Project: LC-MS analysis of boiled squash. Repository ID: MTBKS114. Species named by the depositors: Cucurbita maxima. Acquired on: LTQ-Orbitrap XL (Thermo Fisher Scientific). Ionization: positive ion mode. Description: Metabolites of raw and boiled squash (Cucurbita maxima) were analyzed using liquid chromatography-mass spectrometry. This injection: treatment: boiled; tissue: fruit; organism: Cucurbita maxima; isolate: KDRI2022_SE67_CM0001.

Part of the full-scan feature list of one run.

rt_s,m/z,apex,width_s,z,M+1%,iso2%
3196,1123.736,5.8e4,44,-,-,-
3197,812.991,1.0e5,67,-,-,-
3199,1003.244,3.6e5,41,1,88,69
3199,1094.684,2.5e5,29,1,61,20
3199,1026.320,8.0e4,58,1,76,-
3199,952.730,6.7e4,78,-,-,-
3200,685.435,5.5e5,41,1,45,10
3200,1019.218,2.3e5,40,1,77,73
3200,708.511,1.2e5,55,1,48,-
3200,1109.680,1.1e5,43,-,-,-
3200,1019.454,8.9e4,106,-,-,-
3200,628.499,8.7e4,18,1,32,-
3200,591.498,8.6e4,29,1,41,-
3200,999.290,8.3e4,47,1,77,-
3200,815.992,8.0e4,69,-,-,-
3200,897.627,7.6e4,49,1,85,-
3200,553.595,5.9e4,64,-,-,-
3202,695.434,7.6e4,26,-,-,-
3206,584.473,1.3e5,23,1,33,-
3206,1127.685,1.2e5,14,-,-,-
3206,998.289,1.0e5,50,-,-,-
3208,235.192,1.1e5,43,-,-,-
3208,235.170,9.2e4,23,-,-,-
3213,568.478,6.2e4,22,-,-,-
3214,771.502,8.5e4,20,1,40,-
3214,1182.991,7.1e4,30,-,-,-
3216,655.376,6.2e4,15,1,56,-
3217,235.174,1.8e5,17,-,-,-
3217,540.447,1.7e5,23,1,27,-
3217,617.420,1.3e5,38,1,47,-
3217,545.402,9.9e4,39,-,-,-
3217,601.422,9.7e4,29,-,-,-
3219,235.175,2.7e5,61,-,-,-
3219,399.211,1.7e5,12,1,19,-
3219,377.229,8.4e4,12,-,-,-
3219,376.029,6.6e4,34,-,-,-
3220,1181.987,7.7e4,33,-,-,-
3225,496.421,2.1e5,22,1,25,-
3225,501.376,1.7e5,22,1,23,-
3225,1109.663,1.3e5,379,-,-,-
3225,524.452,1.2e5,24,1,33,-
3225,358.980,8.0e4,206,-,-,-
3225,282.221,6.5e4,12,-,-,-
3231,601.425,2.1e5,22,1,48,9
3231,480.426,1.1e5,22,1,30,-
3233,452.394,1.1e5,22,1,31,-
3233,181.122,8.2e4,17,-,-,-
3233,103.956,6.8e4,61,-,-,-
3234,457.350,2.5e5,21,1,23,-
3234,615.404,1.3e5,39,1,38,-
3236,565.404,1.5e5,16,1,43,-
3236,431.183,7.3e4,11,-,-,-
3239,413.323,1.6e5,27,-,-,-
3239,436.399,1.5e5,24,1,26,-
3239,408.368,7.9e4,25,1,28,-
3244,235.185,2.8e5,39,1,15,-
3244,376.030,6.5e4,11,-,-,-
3249,369.297,1.4e5,22,1,19,-
3250,1109.680,1.1e5,47,-,-,-
3250,888.792,8.1e4,37,-,-,-
3250,589.428,6.8e4,20,-,-,-
3250,1106.669,6.3e4,63,-,-,-
3252,392.373,7.5e4,22,-,-,-
3253,832.397,7.1e4,72,-,-,-
3257,1210.010,1.2e5,31,1,27,-
3258,615.496,5.4e5,36,1,36,7
3258,1208.003,3.3e5,34,-,-,-
3258,575.503,1.6e5,47,1,41,-
3258,683.483,1.5e5,36,1,40,-
3258,1200.074,6.3e4,43,1,92,38
3258,1201.788,5.8e4,56,1,79,30
3261,226.951,1.2e5,47,-,-,-
3261,158.964,7.0e4,43,-,-,-
3263,1209.007,2.7e5,32,-,-,-
3263,1234.019,1.4e5,34,1,77,38
3263,887.788,1.3e5,40,-,-,-
3263,631.470,8.0e4,36,1,38,-
3263,1107.170,6.3e4,37,2,89,-
3264,822.409,1.1e5,99,-,-,-
3270,235.185,2.9e5,48,-,-,-
3270,235.175,2.6e5,31,-,-,-
3270,376.029,6.4e4,20,-,-,-
3272,376.047,9.3e4,24,-,-,-
3272,378.045,9.1e4,15,-,-,-
3272,380.042,7.7e4,88,-,-,-
3278,1123.642,1.2e5,121,-,-,-
3279,794.569,1.9e5,20,-,-,-
3279,235.171,7.6e4,27,-,-,-
3281,820.593,3.5e5,22,-,-,-
3281,865.505,3.0e5,29,-,-,-
3281,822.600,6.3e4,20,-,-,-
3281,815.501,6.0e4,22,-,-,-
3282,335.258,6.2e4,16,-,-,-
3285,821.597,1.9e5,20,-,-,-
3287,813.491,5.5e5,23,1,49,-
3287,1383.810,1.8e5,18,1,83,46
3287,1197.680,1.4e5,26,2,123,-
3287,775.536,1.0e5,19,1,69,17
3287,1110.666,8.3e4,86,-,-,-
3288,407.245,8.4e4,16,-,-,-
3288,565.404,7.7e4,16,1,32,-
3288,376.027,6.1e4,90,-,-,-
3288,882.496,5.9e4,31,1,50,-
3289,866.509,1.5e5,28,1,27,-
3295,933.493,7.0e4,31,-,-,-
3295,235.194,6.8e4,21,-,-,-
3297,641.511,1.7e5,26,1,48,-
3297,1169.988,1.5e5,21,1,55,21
3297,1078.264,1.4e5,33,-,-,-
3297,1093.237,9.6e4,29,-,-,-
3297,577.480,8.4e4,30,1,38,-
3297,1080.261,7.4e4,36,-,-,-
3300,369.297,1.2e5,20,1,16,-
3300,235.169,1.1e5,22,-,-,-
3301,256.263,3.9e5,17,1,15,-
3301,832.397,8.9e4,23,2,80,-
3303,235.175,2.2e5,43,-,-,-
3303,1077.263,1.5e5,63,-,-,-
3303,1109.681,1.2e5,21,1,82,53
3303,1079.262,1.2e5,35,-,-,-
3303,1094.238,8.0e4,32,1,105,74
3303,693.528,7.2e4,87,-,-,-
3304,226.951,1.8e5,22,-,-,-
3304,822.409,1.2e5,26,-,-,-
3304,1196.003,7.3e4,28,1,73,35
3306,709.499,7.7e4,23,1,37,-
3306,1131.972,7.0e4,25,1,63,28
3306,537.488,6.1e4,45,-,-,-
3306,909.717,5.9e4,30,-,-,-
3308,235.169,9.9e4,53,-,-,-
3308,158.964,9.8e4,22,-,-,-
3308,645.468,7.0e4,25,1,49,-
3308,376.028,5.8e4,55,-,-,-
3309,797.398,5.8e4,36,-,-,-
3311,378.047,7.6e4,11,-,-,-
3315,236.187,6.8e4,62,-,-,-
3317,1189.611,3.6e5,31,1,61,23
3317,235.189,1.1e5,20,-,-,-
3317,1257.599,8.7e4,29,1,88,-
3317,235.171,8.6e4,25,-,-,-
3318,235.176,2.5e5,12,-,-,-
3318,235.185,2.4e5,53,-,-,-
3318,569.298,1.2e5,24,1,34,-
3318,1359.733,7.8e4,27,2,160,-
3318,455.128,7.7e4,15,1,21,49
3320,1144.700,1.6e5,23,1,72,25
3323,1099.642,1.6e5,21,1,49,-
3323,1137.598,1.2e5,27,1,71,-
3323,569.799,8.6e4,26,-,-,-
3323,775.536,7.6e4,20,1,62,-
3325,1360.736,9.0e4,31,1,43,-
3328,376.046,1.2e5,5,-,-,-
3331,1361.237,6.4e4,26,-,-,-
3334,413.324,8.0e4,20,-,-,-
3338,937.586,3.1e5,20,1,54,19
3338,235.175,2.3e5,14,-,-,-
3338,1124.645,1.0e5,12,-,-,-
3338,932.631,7.4e4,21,-,-,-
3343,615.258,2.0e5,15,1,35,-
3344,369.297,9.0e4,18,-,-,-
3347,378.047,6.7e4,15,-,-,-
3349,235.185,3.6e5,34,-,-,-
3349,235.175,3.4e5,17,-,-,-
3349,235.169,1.1e5,33,1,18,-
3350,962.647,7.2e4,71,-,-,-
3352,656.226,1.3e5,15,1,40,25
3352,633.150,9.1e4,14,1,38,-
3353,628.195,2.8e5,17,1,40,25
3353,736.533,1.7e5,20,1,42,10
3353,1109.680,1.3e5,59,-,-,-
3353,235.168,9.3e4,12,-,-,-
3353,1123.717,8.9e4,12,-,-,-
3355,933.716,1.7e5,80,1,68,-
3355,950.714,1.1e5,82,1,89,-
3355,947.695,1.0e5,120,1,74,-
3355,380.042,6.8e4,82,-,-,-
3355,1449.357,6.0e4,71,-,-,-
3357,931.700,1.4e5,82,1,63,-
3357,1109.664,1.2e5,56,1,56,-
3357,714.552,9.6e4,18,1,47,-
3357,701.409,6.4e4,53,-,-,-
3357,907.700,6.3e4,50,1,57,-
3358,915.705,1.9e5,77,1,58,-
3358,1035.664,1.8e5,76,1,86,34
3358,897.627,1.4e5,74,-,-,-
3358,961.645,1.1e5,70,-,-,-
3358,917.723,6.1e4,49,-,-,-
3358,709.500,5.9e4,40,-,-,-
3358,929.684,5.8e4,47,-,-,-
3360,949.711,1.6e5,85,-,-,-
3366,813.512,7.1e4,21,-,-,-
3367,821.406,3.0e5,71,-,-,-
3367,687.442,9.6e4,67,-,-,-
3369,226.951,1.9e5,52,-,-,-
3369,708.512,1.6e5,70,1,49,15
3369,680.480,6.9e4,32,-,-,-
3369,1020.455,6.0e4,76,-,-,-
3370,229.141,5.8e5,195,-,-,-
3370,158.964,1.0e5,62,-,-,-
3370,215.125,7.6e4,168,-,-,-
3372,1126.687,5.8e5,221,1,21,4
3372,821.908,2.7e5,70,1,17,-
3372,639.381,2.0e5,26,-,-,-
3372,639.401,1.6e5,30,1,44,9
3372,822.409,1.2e5,56,-,-,-
3372,599.409,1.0e5,33,-,-,-
3372,235.188,9.8e4,13,-,-,-
3372,898.631,9.4e4,68,1,40,-
3375,1223.826,2.7e5,15,1,87,40
3375,235.175,2.7e5,38,-,-,-
3375,601.425,2.3e5,23,1,43,10
3375,1285.854,1.2e5,24,1,102,49
3375,591.260,1.2e5,18,1,37,-
3376,832.397,9.2e4,58,-,-,-
3376,1283.677,8.5e4,58,-,-,-
3378,640.384,8.6e4,23,-,-,-
3384,282.279,1.2e5,24,1,21,-
3384,654.603,8.0e4,48,-,-,-
3385,832.898,8.2e4,55,-,-,-
3385,785.518,6.3e4,23,1,54,-
3390,230.144,6.6e4,183,-,-,-
3394,235.190,9.5e4,76,-,-,-
3394,124.087,7.6e4,430,-,-,-
3396,235.185,3.1e5,68,1,14,-
3396,1124.648,9.3e4,29,-,-,-
3396,235.197,6.5e4,16,-,-,-
3402,979.576,2.0e5,20,-,-,-
3403,986.678,2.3e5,15,1,65,21
3405,1281.223,1.5e5,18,2,78,-
3406,337.274,7.4e4,20,-,-,-
3406,1282.226,6.5e4,19,-,-,-
3408,980.579,1.2e5,20,-,-,-
3408,684.203,7.5e4,27,1,50,40
3409,1031.589,5.9e5,18,1,57,-
3409,750.407,2.4e5,6,1,47,30
3409,1100.581,1.3e5,12,-,-,-
3411,812.991,5.8e5,6,1,35,-
3411,131.962,5.7e5,6,-,-,-
3411,226.951,4.6e5,5,-,-,-
3411,105.954,3.8e5,6,-,-,-
3411,158.964,3.2e5,5,-,-,-
3411,130.159,3.2e5,6,-,-,-
3411,143.959,2.9e5,5,-,-,-
3411,293.233,2.5e5,9,-,-,-
3411,645.272,2.4e5,6,-,-,-
3411,133.960,2.2e5,6,-,-,-
3411,121.966,1.7e5,5,-,-,-
3411,257.162,1.2e5,6,-,-,-
3411,145.979,1.2e5,8,-,-,-
3411,484.978,1.2e5,6,-,-,-
3411,614.272,6.5e4,6,-,-,-
3412,499.273,5.1e5,6,2,53,-
3412,569.297,4.7e5,5,2,73,-
3412,1121.623,3.8e5,8,1,69,-
3412,578.284,3.5e5,5,2,56,-
3412,192.976,3.3e5,5,-,-,-
3412,1261.695,2.8e5,6,1,69,26
3412,194.975,2.5e5,5,-,-,-
3412,153.948,2.3e5,5,-,-,-
3412,102.034,2.3e5,6,-,-,-
3412,571.313,2.2e5,5,2,66,-
3412,658.813,2.1e5,5,-,-,-
3412,444.288,1.9e5,6,-,-,-
3412,502.270,1.8e5,9,-,-,-
3412,581.281,1.5e5,5,-,-,-
3412,500.270,1.5e5,6,-,-,-
3412,1305.659,1.4e5,6,-,-,-
3412,251.939,1.3e5,6,-,-,-
3412,503.268,1.1e5,5,-,-,-
3412,103.508,6.1e4,5,-,-,-
3412,615.490,5.9e4,8,-,-,-
3414,653.333,3.2e5,6,2,80,-
3414,1100.645,1.2e5,8,1,32,-
3414,572.306,1.1e5,5,2,63,-
3414,574.322,8.8e4,5,-,-,-
3414,619.520,7.2e4,21,-,-,-
3414,965.578,7.2e4,7,1,53,-
3414,562.303,6.0e4,7,-,-,-
3416,145.035,4.9e5,7,-,-,-
